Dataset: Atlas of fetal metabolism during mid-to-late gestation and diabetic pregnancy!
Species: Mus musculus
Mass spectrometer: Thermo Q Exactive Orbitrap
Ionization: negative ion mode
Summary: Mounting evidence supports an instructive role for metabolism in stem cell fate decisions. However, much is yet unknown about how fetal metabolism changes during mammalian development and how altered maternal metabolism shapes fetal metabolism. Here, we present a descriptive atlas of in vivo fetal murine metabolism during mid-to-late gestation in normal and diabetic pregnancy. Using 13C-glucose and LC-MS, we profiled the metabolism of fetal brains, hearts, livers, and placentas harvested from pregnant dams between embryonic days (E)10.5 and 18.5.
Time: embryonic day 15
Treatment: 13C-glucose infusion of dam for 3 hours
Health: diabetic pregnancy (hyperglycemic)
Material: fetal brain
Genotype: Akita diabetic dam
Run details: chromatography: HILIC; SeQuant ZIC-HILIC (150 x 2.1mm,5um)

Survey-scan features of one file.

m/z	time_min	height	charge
198.907	14.84	1.7e4	-
182.899	14.90	4.7e4	-
215.046	14.90	1.5e4	-
430.871	14.90	1.5e4	-
188.953	14.90	1.4e4	-
152.970	14.96	1.4e4	-
182.955	15.01	8.3e4	-
206.045	15.01	8.3e4	-
182.896	15.01	6.4e4	-
184.988	15.01	2.9e4	-
148.960	15.01	2.2e4	-
124.006	15.07	1.0e5	-
123.945	15.07	3.5e4	-
105.934	15.07	3.3e4	-
132.983	15.19	1.8e4	-
268.070	15.31	2.4e4	-
182.987	15.37	8.1e4	-
183.028	15.37	7.7e4	-
95.003	15.37	1.8e4	-
214.932	15.37	1.5e4	-
140.964	15.43	1.1e5	-
184.931	15.49	3.2e4	-
172.916	15.49	1.6e4	-
182.944	15.55	1.5e4	-
256.889	15.60	1.4e4	-
280.904	15.66	2.0e4	-
235.952	15.78	6.1e4	-
388.852	15.84	1.5e4	-
183.028	15.95	6.7e4	-
158.974	15.95	2.3e4	-
372.875	16.07	2.1e4	-
142.962	16.07	1.6e4	-
330.920	16.13	2.0e4	-
348.860	16.13	1.5e4	-
182.990	16.19	9.2e4	-
182.938	16.25	7.1e4	-
392.862	16.25	4.0e4	-
408.899	16.25	1.5e4	-
406.901	16.30	1.4e5	-
329.923	16.30	3.4e4	-
182.956	16.36	8.0e4	-
94.989	16.36	2.0e4	-
292.915	16.36	1.6e4	-
315.884	16.47	2.1e4	-
172.969	16.53	2.3e5	-
314.885	16.53	1.1e5	-
414.843	16.53	3.4e4	1
407.900	16.53	3.1e4	-
276.925	16.53	1.6e4	-
234.931	16.53	1.6e4	-
328.924	16.59	2.1e5	-
252.943	16.59	2.4e4	-
198.948	16.59	1.5e4	-
250.947	16.65	2.5e5	-
154.958	16.65	5.2e4	-
94.969	16.65	2.1e4	-
182.979	16.70	2.7e4	-
238.890	16.70	1.6e4	-
212.949	16.76	1.5e4	-
436.825	16.76	1.4e4	-
141.965	16.82	1.6e4	-
182.998	16.88	2.1e4	-
232.948	16.88	1.7e4	-
251.946	16.99	2.8e4	-
182.899	17.05	4.4e4	-
154.971	17.05	2.6e4	-
254.918	17.11	1.5e5	-
156.907	17.11	3.8e4	-
270.892	17.11	1.4e4	-
336.867	17.16	3.2e4	-
152.982	17.16	1.8e4	-
299.862	17.16	1.4e4	-
288.894	17.22	2.4e4	-
118.007	17.22	1.6e4	-
182.981	17.22	1.6e4	-
296.881	17.22	1.4e4	-
254.930	17.28	1.7e4	-
182.935	17.34	9.6e4	-
182.987	17.34	7.4e4	-
354.877	17.34	6.7e4	-
255.917	17.34	1.8e4	-
320.889	17.39	1.7e4	-
194.963	17.39	1.4e4	-
156.941	17.45	1.4e5	-
222.914	17.57	1.1e5	-
180.957	17.57	9.6e4	-
294.910	17.57	4.5e4	-
260.922	17.57	1.9e4	-
520.807	17.57	1.8e4	-
194.951	17.62	1.2e5	-
376.859	17.62	4.6e4	1
234.944	17.62	4.4e4	-
290.028	17.62	3.9e4	-
316.892	17.62	2.2e4	-
189.957	17.62	1.7e4	-
300.903	17.62	1.6e4	-
276.900	17.68	2.5e4	-
94.969	17.68	2.0e4	-
272.018	17.74	2.8e4	-
342.871	17.74	2.3e4	-
206.936	17.74	1.8e4	-
224.914	17.80	3.8e4	-
460.841	17.80	2.3e4	-
332.872	17.80	1.6e4	-
181.957	17.80	1.4e4	-
246.929	17.86	1.1e5	-
312.010	17.86	5.4e4	-
262.907	17.86	4.4e4	-
377.981	17.86	4.2e4	-
306.896	17.86	3.1e4	-
288.885	17.86	2.6e4	-
426.853	17.86	2.3e4	-
417.974	17.86	2.0e4	-
355.877	17.86	1.9e4	-
176.934	17.86	1.5e4	-
442.829	17.86	1.4e4	-
286.921	17.86	1.4e4	-
328.878	17.91	7.5e4	-
182.896	17.91	5.8e4	-
312.900	17.91	5.4e4	-
394.848	17.91	5.0e4	-
448.835	17.91	3.9e4	-
300.915	17.91	3.7e4	-
184.986	17.91	3.2e4	-
335.881	17.91	3.0e4	-
264.907	17.91	2.9e4	-
482.824	17.91	1.9e4	-
247.911	17.91	1.9e4	-
330.879	17.91	1.8e4	-
300.893	17.91	1.5e4	-
266.928	17.97	1.1e5	-
250.919	17.97	5.4e4	-
434.841	17.97	4.4e4	-
418.864	17.97	4.0e4	-
352.892	17.97	3.2e4	-
371.868	17.97	3.1e4	-
370.871	17.97	3.0e4	-
388.863	17.97	3.0e4	-
368.867	17.97	3.0e4	-
239.928	17.97	2.7e4	-
500.812	17.97	2.7e4	-
421.849	17.97	2.5e4	-
320.902	17.97	2.5e4	-
283.905	17.97	2.5e4	-
378.872	17.97	2.4e4	-
258.908	17.97	2.3e4	-
436.842	17.97	2.1e4	-
146.964	17.97	2.1e4	-
474.830	17.97	1.7e4	-
160.023	17.97	1.6e4	-
454.838	17.97	1.5e4	-
483.944	17.97	1.5e4	-
238.912	17.97	1.4e4	-
611.954	17.97	1.3e4	-
372.892	18.03	8.0e4	-
438.863	18.03	6.7e4	-
291.894	18.03	6.6e4	-
332.899	18.03	6.4e4	-
344.875	18.03	6.3e4	-
303.901	18.03	6.3e4	-
336.887	18.03	6.1e4	-
364.871	18.03	5.8e4	-
311.890	18.03	5.0e4	-
389.869	18.03	4.6e4	-
306.920	18.03	4.0e4	-
101.979	18.03	3.1e4	-
338.883	18.03	2.4e4	-
313.901	18.03	2.1e4	-
330.895	18.03	2.0e4	-
606.778	18.03	1.9e4	-
524.828	18.03	1.5e4	-
182.954	18.08	8.5e4	-
356.883	18.08	7.0e4	-
450.840	18.08	5.8e4	-
373.883	18.08	5.5e4	-
409.865	18.08	5.4e4	-
397.857	18.08	5.2e4	-
399.869	18.08	4.9e4	-
417.853	18.08	4.9e4	-
462.847	18.08	4.9e4	-
515.828	18.08	4.9e4	-
333.897	18.08	4.8e4	-
548.814	18.08	4.7e4	-
442.850	18.08	4.4e4	-
183.025	18.08	4.3e4	-
503.822	18.08	4.1e4	-
478.855	18.08	4.0e4	-
384.874	18.08	3.7e4	-
346.887	18.08	3.1e4	-
470.835	18.08	2.9e4	-
331.892	18.08	2.8e4	-
507.833	18.08	2.4e4	-
682.766	18.08	2.3e4	-
513.819	18.08	2.3e4	-
374.871	18.08	2.2e4	-
566.802	18.08	2.2e4	-
292.908	18.08	2.1e4	-
210.079	18.08	2.1e4	-
432.856	18.08	2.0e4	-
363.881	18.08	2.0e4	-
